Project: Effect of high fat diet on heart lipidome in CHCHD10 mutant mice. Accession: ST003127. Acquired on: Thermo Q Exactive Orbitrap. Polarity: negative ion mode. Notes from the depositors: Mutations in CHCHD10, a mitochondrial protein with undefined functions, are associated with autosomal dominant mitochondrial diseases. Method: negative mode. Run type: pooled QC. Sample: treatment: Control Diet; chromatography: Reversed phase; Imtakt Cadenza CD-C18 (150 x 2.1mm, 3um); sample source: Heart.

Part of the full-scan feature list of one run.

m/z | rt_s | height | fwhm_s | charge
748.568 | 963 | 1.9e5 | 5 | -
847.533 | 963 | 9.4e5 | 13 | 1
902.528 | 963 | 3.8e5 | 11 | 1
212.893 | 963 | 2.5e5 | 13 | -
1366.975 | 963 | 2.4e5 | 16 | -
212.520 | 963 | 2.2e5 | 10 | -
233.066 | 963 | 8.3e4 | 7 | -
1547.106 | 964 | 5.8e5 | 9 | 1
733.503 | 964 | 4.3e5 | 9 | -
851.208 | 964 | 2.7e5 | 4 | -
212.392 | 964 | 1.0e5 | 5 | -
760.492 | 965 | 3.2e5 | 11 | -
834.564 | 965 | 3.2e5 | 11 | -
747.566 | 965 | 3.0e5 | 10 | -
791.540 | 966 | 1.0e6 | 11 | -
212.642 | 966 | 6.7e5 | 14 | -
980.516 | 966 | 5.0e5 | 17 | -
917.573 | 966 | 3.2e5 | 10 | -
212.768 | 966 | 2.6e5 | 3 | -
991.638 | 966 | 5.1e5 | 19 | -
849.911 | 966 | 2.3e5 | 4 | -
212.515 | 966 | 9.1e4 | 12 | -
1433.057 | 967 | 3.1e5 | 6 | -
998.488 | 967 | 2.3e5 | 8 | -
1546.105 | 967 | 6.1e5 | 10 | -
792.545 | 967 | 4.4e5 | 6 | -
1565.956 | 967 | 3.1e5 | 11 | -
870.559 | 968 | 1.0e5 | 11 | -
645.449 | 969 | 2.9e5 | 8 | -
741.584 | 969 | 1.1e5 | 6 | -
851.218 | 970 | 2.0e5 | 5 | -
734.505 | 970 | 1.9e5 | 10 | -
814.560 | 971 | 8.5e5 | 15 | -
894.547 | 971 | 6.9e5 | 11 | 1
812.523 | 971 | 5.8e5 | 21 | 1
981.521 | 971 | 3.0e5 | 16 | -
1221.745 | 971 | 2.9e5 | 12 | -
221.154 | 971 | 8.7e4 | 8 | -
873.548 | 971 | 2.3e5 | 8 | -
233.154 | 971 | 2.2e5 | 4 | -
987.537 | 973 | 2.3e5 | 6 | -
977.537 | 974 | 6.1e5 | 11 | -
866.546 | 974 | 5.9e5 | 13 | -
893.565 | 974 | 4.6e5 | 15 | -
1571.083 | 974 | 2.5e5 | 6 | -
1366.975 | 974 | 2.3e5 | 31 | -
797.533 | 974 | 2.2e5 | 8 | -
944.562 | 974 | 9.3e5 | 10 | 1
799.549 | 974 | 8.9e5 | 22 | -
1039.505 | 974 | 1.7e5 | 5 | -
951.234 | 975 | 7.6e5 | 9 | 1
1544.067 | 975 | 6.5e5 | 10 | 1
925.592 | 975 | 2.0e5 | 5 | 1
313.078 | 975 | 1.7e5 | 8 | -
960.534 | 975 | 1.6e5 | 6 | -
807.498 | 976 | 4.5e5 | 9 | -
808.548 | 976 | 3.7e5 | 9 | -
1222.748 | 976 | 2.3e5 | 9 | -
927.520 | 976 | 1.7e5 | 6 | -
978.539 | 976 | 3.8e5 | 11 | 1
695.464 | 976 | 3.4e5 | 9 | -
884.538 | 976 | 3.3e5 | 14 | -
1570.079 | 976 | 2.8e5 | 9 | -
830.495 | 976 | 1.9e5 | 10 | -
868.464 | 976 | 1.4e5 | 3 | -
921.567 | 977 | 4.1e5 | 15 | -
1006.533 | 977 | 1.3e5 | 6 | -
806.495 | 978 | 8.3e5 | 11 | -
231.931 | 978 | 4.5e5 | 27 | -
1207.758 | 978 | 3.4e5 | 9 | -
844.548 | 978 | 2.4e5 | 12 | -
808.504 | 978 | 1.7e5 | 5 | -
694.481 | 978 | 3.7e5 | 10 | 1
1576.071 | 978 | 2.3e5 | 9 | 1
823.484 | 978 | 2.0e5 | 7 | -
765.518 | 978 | 1.6e5 | 3 | -
294.178 | 978 | 1.4e5 | 4 | -
755.547 | 978 | 1.0e5 | 9 | -
760.521 | 978 | 1.0e5 | 9 | -
883.535 | 979 | 6.2e5 | 16 | -
953.536 | 979 | 3.3e5 | 11 | 1
845.553 | 979 | 2.3e5 | 6 | -
1510.024 | 979 | 1.8e5 | 4 | 1
833.510 | 979 | 1.5e5 | 3 | -
1065.993 | 979 | 1.4e5 | 11 | -
297.152 | 979 | 1.2e5 | 6 | -
339.199 | 980 | 2.8e5 | 16 | -
900.472 | 980 | 1.3e5 | 6 | -
236.105 | 980 | 1.2e5 | 16 | -
721.480 | 980 | 1.9e5 | 9 | 1
289.056 | 980 | 1.3e5 | 8 | -
822.565 | 981 | 1.8e5 | 12 | -
922.570 | 981 | 1.4e5 | 4 | -
802.557 | 981 | 1.3e5 | 6 | -
207.029 | 981 | 9.2e4 | 3 | -
838.499 | 982 | 7.6e5 | 9 | 1
818.515 | 982 | 3.4e5 | 8 | 1
855.488 | 982 | 1.8e5 | 6 | -
724.492 | 982 | 1.5e5 | 11 | -
242.176 | 982 | 9.5e4 | 13 | -
854.476 | 982 | 8.9e4 | 7 | -
1474.080 | 983 | 3.0e5 | 9 | 1
1441.076 | 983 | 2.8e5 | 9 | -
836.580 | 983 | 2.7e5 | 9 | 1
379.268 | 983 | 1.2e5 | 15 | -
309.170 | 983 | 1.1e5 | 11 | -
804.518 | 983 | 1.0e5 | 4 | -
789.525 | 983 | 5.5e5 | 12 | -
693.996 | 983 | 3.3e5 | 30 | -
525.463 | 983 | 1.7e5 | 7 | -
1580.143 | 983 | 1.1e5 | 6 | -
839.543 | 984 | 2.9e5 | 16 | -
832.542 | 984 | 2.9e5 | 5 | -
1166.988 | 984 | 1.5e5 | 4 | -
1553.125 | 985 | 3.9e5 | 8 | 1
906.616 | 985 | 3.7e5 | 9 | 1
1473.078 | 985 | 3.5e5 | 8 | -
675.520 | 985 | 2.5e5 | 9 | 1
805.529 | 985 | 1.9e5 | 6 | 1
1440.102 | 985 | 1.4e5 | 3 | -
1455.096 | 985 | 1.3e5 | 4 | -
690.506 | 985 | 1.3e5 | 9 | -
646.453 | 985 | 1.2e5 | 6 | -
888.644 | 986 | 3.9e5 | 8 | 1
784.513 | 986 | 3.5e5 | 11 | -
1453.086 | 986 | 3.2e5 | 6 | -
1518.118 | 986 | 2.5e5 | 6 | -
831.527 | 986 | 2.4e5 | 7 | -
1442.076 | 986 | 2.1e5 | 6 | -
1588.110 | 986 | 1.3e5 | 6 | -
877.524 | 986 | 5.4e5 | 8 | 1
767.518 | 986 | 2.2e5 | 8 | 1
809.518 | 987 | 7.1e5 | 10 | -
866.554 | 987 | 6.9e5 | 9 | -
1519.121 | 987 | 3.7e5 | 7 | 1
840.572 | 987 | 1.8e5 | 7 | -
902.591 | 988 | 1.0e6 | 12 | 1
1559.077 | 988 | 3.9e5 | 7 | 1
694.993 | 988 | 2.6e5 | 26 | -
924.496 | 988 | 2.2e5 | 9 | -
1466.969 | 988 | 2.2e5 | 11 | -
297.152 | 988 | 1.1e5 | 7 | -
311.168 | 990 | 3.6e5 | 20 | -
720.497 | 990 | 3.2e5 | 9 | -
691.000 | 990 | 3.4e5 | 14 | -
934.454 | 990 | 3.3e5 | 5 | -
872.485 | 990 | 3.0e5 | 9 | -
1479.108 | 990 | 2.5e5 | 7 | 1
979.451 | 991 | 3.5e5 | 7 | -
936.455 | 991 | 3.3e5 | 7 | -
748.499 | 992 | 3.0e5 | 7 | -
835.167 | 992 | 2.9e5 | 6 | -
271.045 | 992 | 2.3e5 | 9 | -
833.908 | 992 | 2.3e5 | 9 | -
634.880 | 992 | 1.3e5 | 12 | -
208.511 | 992 | 1.1e5 | 4 | -
208.635 | 993 | 6.3e5 | 9 | -
918.480 | 993 | 5.3e5 | 12 | 1
902.516 | 993 | 4.6e5 | 9 | 1
1566.071 | 994 | 6.1e5 | 8 | 1
835.465 | 994 | 5.5e5 | 9 | -
858.516 | 994 | 5.5e5 | 10 | -
208.886 | 994 | 2.7e5 | 8 | -
208.760 | 994 | 1.5e5 | 8 | -
980.452 | 994 | 1.2e5 | 9 | -
781.631 | 996 | 4.6e5 | 6 | -
722.613 | 996 | 3.2e5 | 7 | -
207.635 | 996 | 3.0e5 | 4 | -
744.497 | 996 | 9.5e5 | 10 | -
1529.125 | 996 | 7.2e5 | 8 | 1
723.496 | 996 | 6.5e5 | 11 | 1
892.568 | 996 | 3.9e5 | 5 | -
671.464 | 997 | 9.1e5 | 8 | 1
1558.101 | 997 | 6.9e5 | 8 | 1
759.517 | 997 | 3.7e5 | 13 | -
1565.962 | 997 | 3.3e5 | 6 | -
1564.194 | 998 | 4.1e5 | 4 | -
825.932 | 998 | 3.0e5 | 4 | -
206.643 | 999 | 5.0e5 | 6 | -
1465.967 | 1000 | 6.0e5 | 221 | -
206.894 | 1000 | 1.9e5 | 10 | -
213.826 | 1001 | 4.6e5 | 4 | -
716.522 | 1001 | 4.6e5 | 7 | -
886.251 | 1003 | 6.8e5 | 6 | -
1015.508 | 1003 | 4.3e5 | 4 | -
842.548 | 1004 | 7.2e5 | 18 | -
886.227 | 1004 | 5.9e5 | 5 | -
221.641 | 1005 | 7.1e5 | 11 | -
792.553 | 1005 | 6.4e5 | 7 | -
233.154 | 1005 | 1.8e5 | 7 | -
1265.981 | 1005 | 7.2e5 | 6 | -
890.565 | 1005 | 6.8e5 | 8 | -
884.849 | 1005 | 6.5e5 | 9 | 1
221.515 | 1005 | 2.5e5 | 12 | -
697.480 | 1006 | 4.5e5 | 14 | -
691.002 | 1006 | 3.0e5 | 5 | -
221.267 | 1006 | 2.7e5 | 6 | -
821.536 | 1007 | 4.9e5 | 10 | -
1193.752 | 1008 | 5.7e5 | 6 | -
844.547 | 1008 | 6.3e5 | 2 | -
732.496 | 1009 | 8.8e5 | 11 | 1
920.565 | 1009 | 5.0e5 | 10 | -
1365.970 | 1009 | 8.4e5 | 6 | -
771.515 | 1011 | 4.2e5 | 10 | -
205.148 | 1011 | 3.3e5 | 7 | -
825.504 | 1011 | 2.3e5 | 8 | -
293.175 | 1012 | 5.9e5 | 7 | -
693.996 | 1012 | 4.5e5 | 5 | -
892.465 | 1012 | 3.9e5 | 5 | -
822.528 | 1012 | 2.4e5 | 7 | -
691.001 | 1014 | 3.4e5 | 14 | -
877.579 | 1015 | 4.7e5 | 12 | -
758.512 | 1017 | 5.0e5 | 8 | 1
868.570 | 1018 | 4.9e5 | 9 | -
900.575 | 1018 | 4.5e5 | 7 | -
772.528 | 1018 | 4.0e5 | 8 | -
200.893 | 1020 | 3.9e5 | 10 | -
1538.052 | 1022 | 2.8e5 | 9 | -
200.768 | 1022 | 2.6e5 | 9 | -
943.639 | 1022 | 5.6e5 | 8 | -
699.495 | 1022 | 5.2e5 | 11 | -
801.968 | 1024 | 4.9e5 | 13 | -
1590.143 | 1024 | 4.7e5 | 5 | -
1496.044 | 1025 | 9.8e5 | 10 | 1
720.497 | 1025 | 9.3e5 | 13 | -
203.855 | 1026 | 2.5e5 | 9 | -
747.588 | 1027 | 6.7e5 | 10 | -
774.586 | 1027 | 4.0e5 | 7 | -
207.397 | 1028 | 1.8e5 | 10 | -
770.514 | 1029 | 1.7e5 | 12 | -
207.146 | 1030 | 6.1e5 | 11 | -
878.554 | 1030 | 5.1e5 | 10 | 1
829.211 | 1030 | 2.2e5 | 8 | -
890.591 | 1031 | 2.8e5 | 10 | -
815.504 | 1032 | 4.3e5 | 16 | -
969.654 | 1033 | 2.8e5 | 11 | -
748.574 | 1033 | 2.7e5 | 8 | -
958.532 | 1033 | 3.3e5 | 12 | -
929.537 | 1033 | 2.9e5 | 10 | -
822.565 | 1035 | 3.7e5 | 8 | -
857.515 | 1035 | 2.7e5 | 7 | 1
849.548 | 1035 | 2.5e5 | 11 | -
747.563 | 1036 | 4.8e5 | 15 | 1
830.499 | 1036 | 2.0e5 | 8 | -
877.579 | 1036 | 1.7e5 | 12 | -
289.056 | 1036 | 1.6e5 | 5 | -
892.568 | 1036 | 1.3e5 | 6 | -
840.575 | 1038 | 9.2e5 | 11 | 1
904.569 | 1038 | 5.5e5 | 11 | 1
953.536 | 1038 | 2.8e5 | 9 | -
689.558 | 1038 | 2.6e5 | 6 | -
709.502 | 1039 | 3.2e5 | 6 | -
1502.019 | 1039 | 3.0e5 | 5 | -
868.464 | 1039 | 2.9e5 | 12 | -
1487.030 | 1039 | 2.9e5 | 8 | -
822.470 | 1039 | 2.4e5 | 8 | -
1444.091 | 1039 | 2.3e5 | 6 | -
838.431 | 1039 | 2.1e5 | 8 | -
1530.080 | 1041 | 9.0e5 | 5 | -
899.564 | 1041 | 8.7e5 | 12 | 1
925.592 | 1041 | 6.3e5 | 9 | 1
904.607 | 1041 | 5.8e5 | 12 | 1
708.497 | 1041 | 4.1e5 | 8 | -
801.503 | 1041 | 4.0e5 | 11 | -
809.513 | 1041 | 2.0e5 | 6 | -
1366.975 | 1041 | 1.9e5 | 16 | -
1526.036 | 1042 | 7.0e5 | 11 | 1
842.547 | 1042 | 6.6e5 | 15 | 1
696.497 | 1042 | 3.6e5 | 12 | -
937.581 | 1042 | 3.6e5 | 11 | 1
1514.048 | 1042 | 2.2e5 | 12 | -
1556.100 | 1044 | 6.3e5 | 10 | 1
951.607 | 1044 | 4.2e5 | 6 | -
761.552 | 1044 | 1.7e5 | 13 | -
920.563 | 1045 | 6.3e5 | 10 | 1
1552.051 | 1045 | 6.3e5 | 10 | 1
561.522 | 1045 | 4.0e5 | 9 | -
869.566 | 1045 | 3.8e5 | 17 | -
1571.104 | 1045 | 3.0e5 | 14 | -
1595.116 | 1045 | 2.9e5 | 9 | -
844.556 | 1045 | 2.9e5 | 21 | -
881.600 | 1045 | 2.7e5 | 18 | -
271.045 | 1045 | 1.4e5 | 32 | -
690.005 | 1045 | 1.1e5 | 15 | -
792.552 | 1047 | 9.0e5 | 10 | -
827.521 | 1047 | 3.7e5 | 8 | -
832.587 | 1049 | 3.8e5 | 12 | -
764.616 | 1049 | 3.7e5 | 11 | -
894.480 | 1049 | 2.6e5 | 10 | -
796.597 | 1050 | 7.3e5 | 10 | -
1517.126 | 1050 | 3.6e5 | 7 | -
1266.983 | 1050 | 1.8e5 | 26 | -
221.154 | 1050 | 1.2e5 | 10 | -
207.147 | 1050 | 1.2e5 | 9 | -
699.497 | 1050 | 1.1e5 | 10 | -
768.553 | 1051 | 6.3e5 | 9 | -
769.554 | 1051 | 5.2e5 | 9 | -
554.478 | 1051 | 4.8e5 | 10 | 1
221.894 | 1051 | 4.7e5 | 10 | -
800.540 | 1051 | 3.8e5 | 9 | -
1576.119 | 1051 | 3.8e5 | 10 | -
750.539 | 1051 | 3.7e5 | 7 | -
734.512 | 1051 | 2.5e5 | 9 | -
794.565 | 1051 | 2.1e5 | 15 | -
222.145 | 1051 | 2.0e5 | 9 | -
205.653 | 1051 | 1.1e5 | 10 | -
1165.987 | 1053 | 4.1e5 | 24 | -
231.931 | 1053 | 4.0e5 | 20 | -
888.266 | 1053 | 1.0e5 | 10 | -
878.554 | 1054 | 4.0e5 | 10 | -
760.548 | 1054 | 3.8e5 | 7 | -
1275.795 | 1054 | 3.1e5 | 11 | -
898.571 | 1054 | 1.1e5 | 6 | -
1025.253 | 1056 | 7.5e5 | 11 | 1
776.552 | 1056 | 7.4e5 | 6 | 1
922.577 | 1056 | 3.3e5 | 17 | -
945.509 | 1056 | 2.9e5 | 9 | -
297.152 | 1056 | 2.0e5 | 12 | -
883.532 | 1056 | 1.8e5 | 24 | -
801.566 | 1057 | 9.5e5 | 12 | -
339.199 | 1057 | 3.0e5 | 20 | -
848.580 | 1057 | 3.0e5 | 9 | -
1259.798 | 1059 | 1.0e6 | 12 | 1
1498.082 | 1059 | 7.0e5 | 8 | 1
1480.037 | 1059 | 6.2e5 | 14 | 1
1276.799 | 1059 | 2.1e5 | 9 | -
1473.070 | 1060 | 3.5e5 | 6 | -
715.002 | 1060 | 2.6e5 | 8 | -
379.268 | 1060 | 1.9e5 | 35 | -
1249.776 | 1062 | 6.6e5 | 12 | 1
325.184 | 1062 | 5.3e5 | 26 | -
1504.065 | 1062 | 5.2e5 | 11 | 1
858.525 | 1062 | 3.7e5 | 15 | -
736.550 | 1062 | 3.3e5 | 11 | -
634.881 | 1062 | 2.3e5 | 15 | -
1530.087 | 1063 | 9.4e5 | 15 | 1
787.595 | 1063 | 6.5e5 | 11 | 1
846.438 | 1063 | 5.4e5 | 15 | 1
311.168 | 1063 | 3.9e5 | 23 | -
233.154 | 1063 | 2.9e5 | 9 | -
289.056 | 1063 | 1.2e5 | 53 | -
327.233 | 1063 | 1.1e5 | 15 | -
933.598 | 1065 | 7.8e5 | 14 | -
1512.037 | 1065 | 7.2e5 | 11 | 1
1552.058 | 1065 | 4.9e5 | 14 | -
570.465 | 1065 | 4.2e5 | 9 | 1
747.040 | 1065 | 3.9e5 | 12 | -
745.967 | 1065 | 3.7e5 | 12 | -
821.551 | 1065 | 2.9e5 | 24 | -
933.446 | 1065 | 2.9e5 | 7 | -
1510.022 | 1065 | 2.8e5 | 8 | -
225.040 | 1065 | 1.2e5 | 47 | -
693.997 | 1066 | 5.2e5 | 52 | -
876.471 | 1066 | 4.5e5 | 9 | -
1578.074 | 1066 | 4.2e5 | 9 | 1
1560.062 | 1066 | 3.4e5 | 9 | 1
830.476 | 1068 | 3.0e5 | 11 | -
934.600 | 1069 | 3.4e5 | 14 | -
1587.078 | 1069 | 3.1e5 | 12 | -
959.614 | 1071 | 4.7e5 | 9 | -
762.566 | 1071 | 3.9e5 | 12 | -
794.533 | 1071 | 2.4e5 | 6 | -
1556.103 | 1073 | 5.7e5 | 20 | 1
1540.107 | 1073 | 3.8e5 | 6 | 1
1539.063 | 1073 | 3.6e5 | 12 | -
1266.981 | 1073 | 2.3e5 | 11 | -
1466.970 | 1073 | 2.2e5 | 21 | -
221.154 | 1073 | 8.7e4 | 12 | -
875.564 | 1074 | 1.0e6 | 11 | 1
1544.107 | 1074 | 5.4e5 | 8 | 1
952.589 | 1074 | 3.7e5 | 6 | 1
824.545 | 1074 | 3.6e5 | 15 | -
723.516 | 1074 | 2.9e5 | 8 | -
884.563 | 1074 | 2.8e5 | 6 | -
849.585 | 1074 | 2.1e5 | 8 | -
236.105 | 1074 | 8.2e4 | 24 | -
1580.102 | 1076 | 9.5e5 | 10 | 1
1576.122 | 1076 | 6.2e5 | 18 | -
806.546 | 1076 | 2.8e5 | 8 | -
864.613 | 1077 | 8.8e5 | 10 | 1
752.523 | 1077 | 8.4e5 | 11 | -
1565.959 | 1079 | 3.2e5 | 13 | -
845.566 | 1079 | 3.1e5 | 10 | 1
879.684 | 1080 | 1.0e6 | 10 | -
219.650 | 1080 | 7.6e5 | 12 | -
879.274 | 1080 | 3.7e5 | 10 | 1
219.901 | 1080 | 3.7e5 | 10 | -
1531.057 | 1080 | 3.5e5 | 10 | -
877.892 | 1080 | 3.4e5 | 7 | -
756.553 | 1080 | 3.1e5 | 4 | -
221.894 | 1080 | 2.0e5 | 10 | -
930.561 | 1080 | 1.3e5 | 9 | -
222.145 | 1080 | 9.4e4 | 10 | -
955.552 | 1081 | 8.7e5 | 12 | 1
1584.127 | 1081 | 8.5e5 | 10 | -
897.589 | 1081 | 4.4e5 | 7 | -
647.465 | 1081 | 3.7e5 | 18 | -
825.564 | 1081 | 3.7e5 | 18 | -
297.153 | 1081 | 9.0e4 | 21 | -
962.553 | 1082 | 3.2e5 | 13 | 1
